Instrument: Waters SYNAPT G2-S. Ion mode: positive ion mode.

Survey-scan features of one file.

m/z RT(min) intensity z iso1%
206.042 1.89 1.6e3 - -
270.135 1.89 1.4e3 - -
333.146 1.89 1.1e3 - -
159.081 1.89 7.0e2 - -
128.062 1.89 5.9e2 - -
145.029 1.92 5.3e3 - -
331.132 1.92 4.2e3 - -
143.072 1.92 3.5e3 - -
151.112 1.92 3.2e3 - -
181.097 1.92 2.8e3 - -
343.136 1.92 1.9e3 - -
191.072 1.92 1.7e3 - -
311.146 1.92 1.6e3 - -
158.097 1.93 7.6e3 - -
161.108 1.93 7.6e3 - -
176.107 1.93 7.2e3 - -
324.156 1.93 5.8e3 - -
162.092 1.93 5.7e3 - -
170.082 1.93 5.4e3 - -
122.061 1.93 5.1e3 - -
345.159 1.93 5.0e3 - -
109.102 1.93 5.0e3 - -
128.071 1.93 4.8e3 - -
220.116 1.93 4.8e3 - -
176.071 1.93 4.4e3 - -
148.076 1.93 4.0e3 - -
357.152 1.93 3.9e3 - -
215.119 1.93 3.1e3 - -
132.081 1.93 2.8e3 - -
253.154 1.93 2.7e3 - -
247.111 1.93 2.3e3 - -
313.131 1.93 1.5e3 - -
215.105 1.93 1.4e3 - -
202.087 1.93 1.1e3 - -
463.114 1.95 5.5e3 - -
131.086 1.95 3.5e3 - -
295.075 1.95 2.1e3 - -
425.178 1.95 2.1e3 - -
341.081 1.95 1.9e3 - -
191.143 1.95 1.7e3 - -
173.133 1.95 1.5e3 - -
295.117 1.95 1.1e3 - -
366.119 1.95 1.0e3 - -
328.119 1.95 9.6e2 - -
441.172 1.95 9.0e2 - -
273.126 1.95 7.2e2 - -
165.091 1.97 2.8e3 - -
253.119 1.97 2.3e3 - -
305.151 1.97 1.6e3 - -
287.055 1.97 1.1e3 - -
229.106 1.97 9.6e2 - -
225.148 1.97 8.8e2 - -
323.161 1.97 8.4e2 - -
179.107 1.99 6.2e3 - -
373.150 1.99 4.5e3 - -
240.123 1.99 3.5e3 - -
136.076 1.99 3.1e3 - -
125.096 1.99 2.3e3 - -
135.117 1.99 1.7e3 - -
159.092 1.99 1.7e3 - -
161.096 1.99 1.5e3 - -
241.155 1.99 9.0e2 - -
237.073 1.99 7.0e2 - -
144.102 1.99 7.0e2 - -
493.281 2.00 6.9e3 1 35
367.154 2.00 4.7e3 - -
296.161 2.00 3.1e3 - -
394.148 2.00 2.6e3 - -
164.038 2.00 2.3e3 - -
206.046 2.00 1.7e3 - -
122.027 2.00 1.7e3 - -
105.070 2.00 1.3e3 - -
252.160 2.00 1.3e3 - -
275.092 2.00 1.2e3 - -
207.065 2.00 1.1e3 - -
233.118 2.00 1.1e3 - -
396.125 2.00 1.0e3 - -
170.061 2.00 8.0e2 - -
410.183 2.00 7.1e2 - -
322.177 2.00 4.3e2 - -
151.112 2.02 5.2e3 - -
244.100 2.02 4.7e3 - -
369.116 2.02 4.3e3 - -
123.117 2.02 4.1e3 - -
325.137 2.02 2.9e3 - -
153.055 2.02 2.7e3 - -
427.193 2.02 2.2e3 - -
195.077 2.02 2.1e3 - -
342.192 2.02 1.7e3 - -
280.121 2.02 1.7e3 - -
257.130 2.02 1.3e3 - -
248.127 2.02 1.2e3 - -
269.137 2.02 1.2e3 - -
193.159 2.02 1.1e3 - -
193.050 2.02 9.7e2 - -
249.125 2.02 8.1e2 - -
214.144 2.02 7.8e2 - -
344.207 2.02 5.8e2 - -
165.067 2.02 5.8e2 - -
327.138 2.02 5.3e2 - -
